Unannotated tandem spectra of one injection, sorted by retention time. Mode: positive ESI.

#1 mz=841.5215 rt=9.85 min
146.9803/85
158.9658/7
184.0711/21
211.0408/6
216.9297/8
226.9523/6
239.2421/8
263.1550/7
317.2164/7
333.2153/6
362.9259/7
374.8291/5
467.2695/5
526.3308/8
560.5355/7
573.4722/7
577.5188/29
578.3948/7
578.5122/10
599.5018/52
600.5009/29
720.4283/5
723.4659/24
723.5026/36
724.4410/11
724.4996/24
725.4839/7
771.6035/6
782.5729/100
783.5706/45
784.5613/14
837.5595/5
838.5464/8
838.7562/6
839.6317/7
839.7610/6

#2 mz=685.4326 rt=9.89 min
685.4323/100

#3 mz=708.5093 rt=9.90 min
184.0719/28
199.0527/6
309.9286/5
439.2025/29
440.2131/5
495.1329/5
495.2609/89
496.2708/41
551.3172/100
552.3176/36
553.3196/18
574.4958/5
576.5404/6
607.3085/9
607.3939/58
608.3433/8
608.3885/22
609.3549/6
641.5989/5
644.5516/6
663.4534/37
664.4509/22
665.4670/11
706.7111/5

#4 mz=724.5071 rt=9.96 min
588.5306/36
589.5295/15
685.4332/100
686.4362/34
687.4417/5

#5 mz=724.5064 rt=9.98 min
588.5297/39
589.5294/14
685.4344/100
686.4403/33
687.4374/5

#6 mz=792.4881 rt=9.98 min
120.9401/5
130.1230/4
130.1646/6
146.9821/12
158.9624/100
161.1246/4
184.0497/7
184.0744/48
185.0717/4
186.0799/7
211.1510/4
226.9096/8
226.9496/64
253.1840/5
577.5030/7
588.4733/9
588.5255/45
589.5320/14
590.5458/5
611.5062/8
666.4620/4
670.5657/8
720.6110/5
788.4535/4
789.6448/7

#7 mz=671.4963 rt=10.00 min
131.0910/5
158.9665/6
169.1028/6
185.1387/10
216.9215/6
260.1747/5
265.2687/5
267.1673/6
283.2239/6
283.2664/23
284.2682/18
311.2801/19
311.3093/9
312.2798/6
367.2627/10
391.2622/100
392.2604/37
588.4896/8
588.5424/8
668.5429/5
668.6285/9
669.5696/7
671.4943/6

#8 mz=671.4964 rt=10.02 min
95.0802/5
105.0698/6
131.0572/4
147.1195/5
165.0779/5
177.0907/5
211.0580/4
283.2590/25
284.2346/7
285.2322/5
303.1952/5
311.2831/35
312.2831/6
327.2162/7
367.2660/8
391.1566/5
391.2606/100
392.2036/4
392.2558/11
601.4963/5
613.3665/5
668.4782/6
668.5893/6
669.5399/7

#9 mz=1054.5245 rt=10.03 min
146.9784/7
216.9268/9
218.9134/5
226.9554/13
577.5015/5
578.5369/5
599.4761/10
599.5067/15
600.4307/5
600.5253/10
723.4878/25
724.4966/12
749.4826/4
756.5586/5
780.5108/4
782.4271/7
782.5684/100
783.4713/6
783.5725/55
784.5553/8
784.6052/10
850.5553/6

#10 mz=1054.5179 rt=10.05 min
146.9769/17
158.9599/8
218.9218/5
226.9501/15
362.9286/4
577.5178/9
599.4504/5
599.4966/10
600.5004/5
723.4125/7
723.5015/21
724.5038/6
780.5457/4
782.5704/100
783.4642/5
783.5721/50
784.5696/14
785.5793/6
850.5586/9
851.5734/4

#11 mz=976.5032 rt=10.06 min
146.9798/29
158.9646/5
216.9165/7
218.9110/5
226.9507/32
311.2601/5
430.9108/5
577.4966/8
589.5468/5
599.5018/25
600.5040/15
697.4819/5
723.4951/27
724.3076/6
724.4855/14
725.5297/5
782.4867/14
782.5759/100
783.4335/5
783.5514/29
784.5575/11
832.5416/5
840.5225/9
841.5299/6

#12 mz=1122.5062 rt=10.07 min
226.9503/5
599.5145/7
652.9342/4
723.4901/9
724.4871/7
725.5648/6
756.4348/5
756.5318/5
782.4133/7
782.5651/100
783.4563/8
783.5707/50
784.5811/14
785.5589/5
808.5050/4
808.5839/6
850.5446/23
851.5187/4
955.4850/4

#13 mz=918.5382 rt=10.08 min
146.9796/61
164.9936/6
226.9545/8
577.5044/13
578.5193/7
599.5011/32
600.5002/15
723.4926/39
724.4980/16
725.5158/7
782.5605/100
783.4581/5
783.5646/46
784.5728/17

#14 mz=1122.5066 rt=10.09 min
146.9779/20
184.0735/6
206.0602/5
206.9018/10
216.9206/16
218.9134/8
226.9512/27
352.8967/6
468.2667/5
599.4925/8
625.4854/5
723.4069/6
723.4883/15
724.4821/8
724.5263/5
725.5072/7
756.5593/8
757.5239/4
782.3944/7
782.4413/11
782.5591/100
783.3698/7
783.5686/59
784.5352/12
784.5785/10
808.6023/9
850.4651/5
850.5164/8
850.5613/16
851.5723/9
852.5668/5
918.5194/6
972.8425/4

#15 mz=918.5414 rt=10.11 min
146.9793/44
478.3208/4
577.5173/13
578.5311/6
599.4977/42
600.5066/16
723.4935/45
724.4749/13
725.5004/8
782.5632/100
783.5683/54
784.5833/11

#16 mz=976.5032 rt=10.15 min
134.9995/6
146.9765/36
158.9675/18
216.9190/10
226.9507/55
236.9299/6
270.9764/6
294.9385/8
362.9257/6
404.9168/6
430.9135/7
437.1917/6
599.4554/8
599.5010/18
723.3466/8
723.4887/24
724.5131/10
755.5318/5
770.5452/7
782.2483/7
782.3645/6
782.4260/6
782.5688/100
783.4619/8
783.5634/40
784.5301/5
809.5724/7
840.5056/6
840.6838/6
841.5665/6
841.6107/6
841.6537/8
973.8351/11
974.6749/7

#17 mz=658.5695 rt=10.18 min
134.9951/3
158.9484/4
216.9153/4
226.9407/3
264.2715/3
588.4692/3
588.5408/10
590.4435/4
590.5403/11
591.5499/10
602.5722/3
655.6543/3
656.6066/4
658.5738/100

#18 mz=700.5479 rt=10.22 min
184.0747/6
226.9484/17
632.4271/9
632.5597/100
633.4729/5
633.5571/34
634.5794/15
654.5544/5

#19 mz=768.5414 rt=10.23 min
123.1220/5
146.9788/34
158.9672/18
176.1590/5
184.0745/39
185.0266/5
216.9236/9
226.9533/15
257.2194/5
294.9285/5
341.3069/8
467.3874/8
517.4237/6
521.4442/6
549.4728/10
563.4551/6
586.4986/7
599.4931/13
629.5500/7
632.4647/15
632.5571/100
633.3229/5
633.4075/9
633.4664/7
633.5620/41
634.5700/10
685.6008/6
697.4963/5
702.5861/6
709.4630/8
723.4977/8

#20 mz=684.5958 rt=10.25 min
134.9980/3
226.9289/3
226.9556/3
655.4312/2
681.5296/3
684.5934/100

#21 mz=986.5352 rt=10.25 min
146.9492/7
146.9777/14
226.9530/5
270.9789/5
577.5258/6
599.4985/23
723.4930/24
724.5012/18
782.3798/5
782.4178/5
782.5721/100
783.4480/7
783.5768/49
784.5827/13
850.5550/5
984.7205/4

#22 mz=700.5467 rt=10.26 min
158.9618/6
184.0748/31
226.9496/19
311.2955/5
344.2149/5
362.9281/11
495.2772/6
601.5374/6
629.5800/5
632.5612/100
633.5657/33
634.5463/13

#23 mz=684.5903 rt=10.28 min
131.0955/2
322.2712/2
617.5737/3
621.0975/2
684.5925/100

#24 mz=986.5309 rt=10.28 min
146.9490/4
146.9789/24
164.9917/7
216.9124/5
226.9562/7
577.5231/10
599.4588/8
599.5020/20
600.4978/9
723.3662/5
723.4960/34
724.4191/4
724.4948/14
725.4935/5
782.3284/4
782.3866/5
782.4431/11
782.5700/100
783.4540/6
783.5714/47
784.6010/13
850.5499/7
854.6864/7

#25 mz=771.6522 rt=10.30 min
97.1024/6
135.1194/6
146.9818/47
158.9648/7
184.0321/8
184.0719/54
216.9196/8
219.2171/6
226.9522/31
239.2423/7
265.2221/9
265.2513/7
410.8483/5
467.3930/10
468.4099/6
489.3879/11
517.4218/7
543.4349/6
549.4763/5
549.5058/7
550.4826/10
565.5275/9
571.4819/5
573.4840/8
588.5314/6
599.4726/8
600.4423/7
629.5544/8
632.5635/11
633.5474/6
709.4894/9
723.4985/5
756.5327/8
769.5478/5
769.6306/7
771.6499/100

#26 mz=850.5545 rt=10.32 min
146.9802/91
164.9956/9
216.9227/8
441.2395/4
467.2486/4
577.5195/24
578.5266/11
599.5011/63
600.5015/29
723.3895/5
723.4911/59
724.4966/24
725.4897/4
782.3724/4
782.5667/100
783.4214/5
783.5775/51
784.5645/13

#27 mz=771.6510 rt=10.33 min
109.0906/7
140.1119/6
146.9787/16
183.1682/8
184.0722/64
185.0739/7
217.9348/6
226.9508/26
265.2523/7
441.2309/10
467.3911/9
489.3764/8
490.4055/7
496.4310/6
521.4616/31
522.4490/8
543.4304/13
549.4713/15
551.4914/7
563.5026/7
571.4057/7
577.5073/6
585.4901/10
586.4625/7
587.4716/6
587.4965/7
599.5024/10
600.5049/9
630.5382/7
632.5533/9
633.5052/6
710.4899/8
712.4883/8
768.5963/9
769.5083/15
771.6501/100

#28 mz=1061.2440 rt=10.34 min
146.9820/10
167.0555/6
207.0349/6
216.9243/33
226.9464/17
239.0903/7
241.0911/5
294.9372/6
300.0436/8
302.0583/8
309.2455/8
355.0710/18
357.0780/11
359.0317/11
360.0395/10
362.9253/8
371.0897/6
372.0913/8
418.0233/6
430.9279/6
447.0932/7
573.4869/6
684.5535/6
756.5458/7
782.5695/9
782.6031/14
783.5453/12
783.6042/8
784.5873/9
808.6061/6
810.5475/5
925.7166/6
1059.1656/17
1059.2593/45
1059.5913/7
1061.2556/100

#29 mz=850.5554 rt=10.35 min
146.9811/89
164.9894/7
216.9237/7
226.9539/5
577.5185/25
578.5229/9
599.4347/8
599.5024/49
600.4247/4
600.5042/23
601.5070/7
723.4924/63
724.4976/28
725.4941/9
782.3663/4
782.4000/6
782.5682/100
783.5661/49
784.5758/17

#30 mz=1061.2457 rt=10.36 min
146.9757/10
216.9148/15
218.9191/9
218.9520/5
223.0305/6
226.9482/7
239.0898/15
240.0986/6
297.0605/6
298.0830/5
299.0623/10
300.0543/6
301.0620/8
355.0579/24
356.0608/12
357.0333/6
359.0298/20
360.0178/5
361.0220/8
371.1038/16
372.0942/9
374.0879/7
404.9279/6
429.0347/5
430.0897/8
431.0793/12
504.1111/6
505.0893/5
725.4658/6
782.5507/16
784.5897/5
808.5963/7
855.6771/5
925.7416/5
1059.2567/70
1061.2441/100

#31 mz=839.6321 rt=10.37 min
146.9805/31
165.0069/4
177.0146/4
184.0725/9
211.2022/4
226.9321/8
362.9120/5
371.0903/6
441.2367/9
467.4194/7
468.2633/4
493.5350/4
515.3839/4
542.4810/5
543.4226/7
571.4241/5
599.4999/14
654.6177/5
707.5476/4
723.3862/5
723.4906/24
724.4853/8
770.5860/6
771.4892/6
771.6445/100
772.5570/15
772.6545/49
773.5381/5
773.6346/13
782.3769/5
782.4094/5
782.5621/39
783.5784/15

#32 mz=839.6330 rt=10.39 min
134.9890/6
146.9771/28
164.9943/12
184.0411/6
184.0751/11
218.9106/5
226.9467/22
362.9323/5
430.9171/5
491.2310/5
515.4214/6
517.4280/6
521.4174/8
543.3733/5
543.4200/7
571.4662/6
577.5192/7
599.4556/9
599.4947/10
600.5010/5
600.5468/5
710.5131/6
723.4930/15
724.4539/8
724.5033/8
770.5254/6
771.6442/100
772.5278/7
772.6482/48
773.5616/6
773.6588/13
778.6265/6
782.5641/40
783.5042/9
783.5638/21
835.5825/5

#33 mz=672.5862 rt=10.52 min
134.9999/5
140.0292/3
226.9552/4
311.2924/4
632.6055/3
670.5513/4
670.5919/4
672.5886/100

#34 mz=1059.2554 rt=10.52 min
167.0516/15
216.9240/16
218.9088/6
223.0598/9
225.0407/13
226.0246/9
226.9491/15
239.0908/30
240.0887/8
241.0933/11
270.9872/7
297.0857/6
299.0583/48
300.0583/13
301.0599/12
355.0038/8
355.0664/34
356.0689/18
357.0255/8
357.0673/14
359.0255/16
360.0261/13
371.0881/8
373.0859/13
415.0475/7
417.0472/6
429.0577/7
429.0912/16
430.0620/11
431.0844/16
600.4891/6
782.5740/23
783.5590/15
784.5614/11
785.5866/6
1059.2505/100

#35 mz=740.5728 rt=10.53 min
185.0774/13
189.1681/5
672.3216/7
672.4444/8
672.5889/100
673.4708/6
673.5928/52
674.5345/6
674.6102/21
679.5636/6
679.5944/6
737.5036/5
738.7662/5

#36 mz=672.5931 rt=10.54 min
264.1112/4
311.3059/4
602.5062/3
605.5225/5
669.5740/4
669.6844/4
672.5901/100

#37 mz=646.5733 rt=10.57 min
135.0019/10
192.0575/5
250.2536/6
264.2549/5
275.1419/4
330.2645/4
346.2675/4
644.5986/7
646.5740/100

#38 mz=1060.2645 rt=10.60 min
146.9500/4
146.9850/5
167.0538/19
208.0286/4
216.9214/20
218.9253/7
221.0796/7
223.0796/6
225.0455/11
226.0405/5
226.9493/8
227.0459/5
239.0912/12
240.1040/22
286.0096/5
299.0540/17
301.0612/9
355.0717/25
357.0657/6
358.0015/4
359.0355/7
360.0240/6
373.0865/4
374.0515/4
429.1007/7
430.0903/7
431.0898/6
505.0878/6
782.5601/5
783.4488/9
783.5868/4
784.5394/8
784.6092/5
797.6377/6
926.7265/6
1060.2634/100

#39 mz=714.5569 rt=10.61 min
226.9508/4
642.5617/7
643.5239/5
643.5693/8
646.3149/6
646.4203/6
646.4850/14
646.5678/100
647.4730/5
647.5815/44
648.5876/4
668.5697/5
669.5555/5
711.4471/4

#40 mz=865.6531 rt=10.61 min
146.9436/6
146.9793/12
183.1787/4
233.1299/4
243.9247/6
493.3838/4
517.4282/4
519.4434/8
521.4464/6
543.4786/5
544.4294/4
547.4673/5
575.4907/6
597.4789/5
782.5355/10
797.5271/7
797.6563/100
798.5113/8
798.6730/57
799.5916/6
799.6618/19
800.6304/7
809.5798/5

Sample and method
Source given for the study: animalia
Acquired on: maXis
Preparation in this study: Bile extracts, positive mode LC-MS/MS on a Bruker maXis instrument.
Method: positive mode LC-MS/MS, maXis
Material: bile
Dataset: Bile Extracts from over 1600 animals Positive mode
